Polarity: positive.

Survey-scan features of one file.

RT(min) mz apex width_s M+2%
17.83 108.962 2.3e1 4 -
17.83 195.990 2.1e1 6 -
17.84 358.805 6.1e1 6 -
17.84 126.964 5.5e1 6 -
17.84 254.910 4.9e1 6 -
17.84 127.967 2.8e1 7 -
17.84 130.007 2.0e1 4 -
17.84 109.019 1.8e1 4 -
17.84 214.887 1.5e1 5 -
17.85 563.646 1.5e1 4 -
17.86 163.988 3.0e1 9 -
17.86 240.887 1.9e1 4 -
17.87 444.721 2.2e1 4 -
17.87 362.775 1.7e1 3 -
17.88 201.977 6.8e1 5 -
17.88 313.809 4.7e1 3 -
17.88 100.007 1.5e1 3 -
17.88 167.982 1.2e1 3 -
17.89 133.927 6.6e1 2 -
17.89 231.863 1.2e1 4 -
17.89 425.748 3.0e1 3 -
17.89 427.783 1.6e1 4 -
17.89 162.938 1.2e1 4 -
17.91 421.784 3.6e1 3 -
17.91 153.982 3.1e1 6 -
17.92 246.859 5.1e1 4 -
17.92 125.963 2.5e1 5 -
17.92 122.964 1.9e1 5 -
17.92 108.959 1.2e1 3 -
17.93 169.975 6.7e1 7 -
17.93 171.990 6.4e1 13 -
17.93 139.960 3.2e1 4 -
17.93 110.519 3.1e1 19 -
17.93 151.950 1.9e1 7 -
17.94 163.992 2.2e1 6 -
17.94 140.991 1.7e1 5 -
17.94 519.718 1.0e1 5 -
17.94 145.933 4.7e1 4 -
17.94 137.986 2.5e1 4 -
17.94 130.005 9.1e0 2 -
17.95 147.966 6.3e1 12 -
17.95 149.953 4.6e1 4 -
17.95 350.863 4.0e1 9 -
17.95 115.968 3.5e1 4 -
17.95 146.979 2.8e1 4 -
17.95 206.429 1.5e1 4 -
17.96 210.922 5.2e1 4 -
17.96 309.840 3.1e1 3 -
17.96 131.968 2.0e1 11 -
17.96 290.874 1.6e1 4 -
17.96 388.822 1.0e1 4 -
17.96 269.897 9.1e0 6 -
17.97 185.959 5.1e1 4 -
17.97 236.944 3.2e1 7 -
17.97 225.896 2.2e1 5 -
17.97 191.922 2.0e1 7 -
17.97 125.467 2.0e1 6 -
17.97 109.022 1.7e1 4 -
17.98 503.751 2.8e1 3 -
17.98 484.783 2.3e1 3 -
17.98 416.745 2.0e1 3 -
17.98 583.703 1.7e1 2 -
17.98 127.453 1.5e1 12 -
17.99 180.987 1.3e1 5 -
18.00 338.841 6.0e1 7 -
18.00 210.919 5.3e1 6 -
18.00 117.931 2.2e1 9 -
18.00 136.460 2.0e1 5 -
18.00 103.958 1.1e1 4 -
18.00 508.741 1.5e1 5 -
18.00 601.663 1.4e1 4 -
18.00 235.936 1.4e1 4 -
18.01 133.970 3.4e1 9 -
18.01 199.976 2.2e1 5 -
18.01 375.785 1.1e1 3 -
18.03 249.390 2.6e1 4 -
18.03 301.835 1.6e1 3 -
18.03 148.467 1.2e1 6 -
18.03 317.330 1.1e1 3 -
18.04 293.841 5.8e1 8 -
18.04 149.953 4.1e1 8 -
18.04 387.821 2.1e1 7 -
18.05 146.974 2.2e1 5 -
18.05 533.672 1.7e1 5 -
18.05 145.929 3.4e1 2 -
18.05 503.755 2.4e1 2 -
18.05 223.912 2.4e1 4 -
18.05 183.982 2.0e1 4 -
18.05 308.857 1.7e1 4 -
18.05 730.580 8.9e0 5 -
18.06 339.835 1.8e1 9 -
18.07 305.863 5.0e1 3 -
18.07 310.838 5.0e1 2 -
18.07 169.972 2.7e1 7 -
18.07 369.752 1.4e1 4 -
18.07 291.852 1.2e1 6 -
18.07 176.963 1.1e1 4 -
18.08 165.444 5.2e1 16 -
18.08 287.885 5.0e1 8 -
18.08 115.964 4.3e1 10 -
